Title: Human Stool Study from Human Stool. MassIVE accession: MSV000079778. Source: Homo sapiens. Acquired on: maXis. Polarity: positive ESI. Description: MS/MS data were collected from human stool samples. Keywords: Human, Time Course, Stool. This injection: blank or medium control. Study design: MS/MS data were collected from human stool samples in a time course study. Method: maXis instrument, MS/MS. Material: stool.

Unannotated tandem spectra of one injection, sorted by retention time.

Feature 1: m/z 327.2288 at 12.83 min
327.230:100 220.871:19 217.883:16 325.214:12 233.895:10 238.878:9 126.968:9 215.885:8 210.883:8 242.895:8 123.120:8 150.029:7 228.889:7 119.082:7

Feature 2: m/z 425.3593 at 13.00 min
425.358:100 181.051:25 170.995:22 156.984:22 361.205:22 203.040:19 191.002:18 185.010:18 199.024:17 213.013:16 189.004:16 183.048:14 157.019:14 154.012:13

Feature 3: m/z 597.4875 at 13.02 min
597.485:100 595.515:14 301.209:11 184.887:10 315.232:10 264.232:10 595.409:9 320.165:7 241.117:6 272.918:6 580.432:6 289.009:6 352.289:6 158.965:6

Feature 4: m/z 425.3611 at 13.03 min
425.358:100 167.037:18 159.000:16 217.036:16 174.991:15 145.020:15 189.004:13 343.190:12 144.993:12 199.024:11 225.012:11 176.985:11 190.996:10 149.132:10

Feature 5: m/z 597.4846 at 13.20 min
597.487:100 317.242:15 303.232:12 595.513:10 318.251:5 301.212:5 319.259:4 500.465:4 264.236:4 315.229:4 164.118:4 304.244:3 570.315:3 137.097:3

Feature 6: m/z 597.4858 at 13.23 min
597.483:100 317.246:13 595.501:9 315.231:8 319.254:7 301.220:6 303.230:5 318.243:5 497.068:5 318.257:4 110.121:4 536.179:4 246.143:4 220.189:4

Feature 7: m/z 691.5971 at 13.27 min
691.597:100 321.239:59 322.239:12 689.512:7 521.928:6 118.093:6 287.197:6 406.417:6 689.373:6 367.279:6 390.259:6 480.353:5 675.493:5 689.561:5

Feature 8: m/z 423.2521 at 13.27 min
158.995:100 174.990:79 199.025:60 173.012:54 191.004:52 181.053:47 170.995:45 189.004:43 155.010:40 377.215:38 187.027:37 185.010:36 156.978:36 203.022:35

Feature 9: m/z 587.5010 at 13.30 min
587.497:100 305.241:14 306.239:14 161.137:12 264.274:12 577.820:12 558.026:10 559.035:10 133.094:9 211.107:9 281.169:9 557.995:9 560.003:9 546.348:9

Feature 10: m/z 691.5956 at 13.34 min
691.602:100 321.241:98 322.245:46 198.774:17 105.067:14 199.144:13 175.146:13 188.909:13 255.216:13 501.968:12 268.076:12 329.241:11 97.076:11 465.363:11

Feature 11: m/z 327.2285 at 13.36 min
327.227:100 284.296:27 325.214:26 256.265:19 285.280:18 238.882:17 234.896:16 210.884:16 115.963:15 233.904:15 220.868:15 243.884:15 164.154:12 102.092:11

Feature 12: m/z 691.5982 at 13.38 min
691.595:100 321.240:83 322.252:27 279.987:21 438.246:21 86.956:21 140.062:20 249.092:19 282.288:19 350.236:19 597.334:19 520.512:19 675.530:18 255.063:18

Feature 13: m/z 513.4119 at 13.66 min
513.412:100 283.259:3 475.231:2 451.388:2 187.061:2 207.076:2 469.425:2 237.112:2 284.975:2 173.087:2 245.224:2 258.270:2 272.143:2 201.161:2

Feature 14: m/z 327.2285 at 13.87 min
327.228:100 325.211:18 222.864:11 256.270:10 235.893:9 238.875:9 233.897:9 215.886:8 192.873:7 204.882:7 161.135:7 199.891:6 231.166:6 115.962:6

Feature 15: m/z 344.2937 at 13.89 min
344.292:100 98.069:17 329.262:16 217.121:12 237.160:12 145.103:11 230.025:11 241.083:11 251.104:10 339.231:10 331.275:10 187.110:10 233.872:10 232.125:9

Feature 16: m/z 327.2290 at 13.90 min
327.229:100 238.876:23 215.888:18 325.214:14 217.880:10 230.880:9 240.873:8 325.174:8 281.142:8 205.164:8 210.874:8 269.218:8 160.087:7 199.964:7

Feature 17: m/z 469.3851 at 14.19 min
469.390:100 466.538:13 133.103:10 204.101:10 418.032:9 377.250:9 287.177:9 140.006:9 429.316:9 158.960:9 467.323:9 239.105:8 298.287:8 193.118:8

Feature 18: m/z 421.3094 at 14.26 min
421.311:100 365.248:50 92.022:12 221.057:11 149.035:11 149.130:10 361.954:10 365.077:10 129.066:9 243.090:9 186.996:9 322.156:8 241.790:8 311.100:8

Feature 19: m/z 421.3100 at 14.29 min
421.307:100 365.248:77 321.149:19 309.187:17 131.088:15 223.125:15 221.060:14 264.935:14 185.009:13 213.042:13 188.025:13 133.101:13 146.977:13 217.130:12

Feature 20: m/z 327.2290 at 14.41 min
327.227:100 325.215:35 243.886:21 102.090:19 215.886:17 240.880:15 228.894:15 233.899:11 210.884:11 94.035:11 192.867:11 325.318:11 232.868:11 261.886:11

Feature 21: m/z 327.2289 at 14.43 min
327.230:100 235.896:33 233.898:32 217.883:22 195.873:16 238.882:13 128.063:12 253.901:12 245.882:12 222.871:12 262.909:12 238.163:11 130.122:11 192.874:11

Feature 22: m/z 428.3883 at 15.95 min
428.389:100 412.370:17 231.057:15 135.133:14 371.302:13 335.172:13 203.020:12 165.089:12 211.248:12 373.185:12 426.356:11 383.266:11 414.350:11 276.159:11

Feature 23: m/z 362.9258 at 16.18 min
158.965:100 226.951:36 90.977:14 265.077:13 150.107:13 178.136:12 324.200:12 295.076:11 289.188:11 109.066:11 153.120:11 170.123:11 153.080:10 158.998:10

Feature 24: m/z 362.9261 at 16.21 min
158.964:100 226.952:68 90.977:14 161.094:11 171.121:11 361.146:11 240.161:10 234.201:10 157.946:10 309.087:9 227.949:9 247.164:9 105.033:8 317.213:8

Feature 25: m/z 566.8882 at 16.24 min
226.952:100 158.964:75 362.931:12 177.108:7 309.014:7 125.091:7 283.265:7 362.841:7 132.077:6 162.934:6 542.625:6 144.077:6 195.176:6 441.819:6

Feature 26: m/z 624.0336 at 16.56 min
622.029:100 540.006:14 477.988:6 558.017:5 393.971:4 455.987:3 289.943:3 413.975:3 475.993:3 415.972:2 624.035:2

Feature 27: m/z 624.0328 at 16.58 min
622.029:100 540.004:12 477.989:6 558.016:6 475.994:5 393.970:4 455.989:4 624.033:3 413.975:3 415.973:3 331.951:2 351.959:2 289.939:2 541.008:2

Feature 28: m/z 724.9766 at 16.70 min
701.962:100 703.961:47 711.962:24 318.786:19 702.066:18 683.951:18 226.893:17 208.885:17 681.955:17 663.254:16 295.909:15 172.961:15 685.939:14 589.031:14

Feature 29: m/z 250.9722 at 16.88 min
115.959:100 133.970:15 116.962:13 117.959:12 203.940:11 99.987:8 191.921:7 220.877:7 238.933:7 198.924:7 143.975:7 171.079:7 165.865:6 245.801:6

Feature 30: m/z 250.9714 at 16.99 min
115.960:100 133.969:32 116.959:24 117.958:19 140.993:18 185.928:18 168.925:15 124.063:14 232.867:13 202.870:13 198.929:13 176.976:12 118.919:11 245.931:11
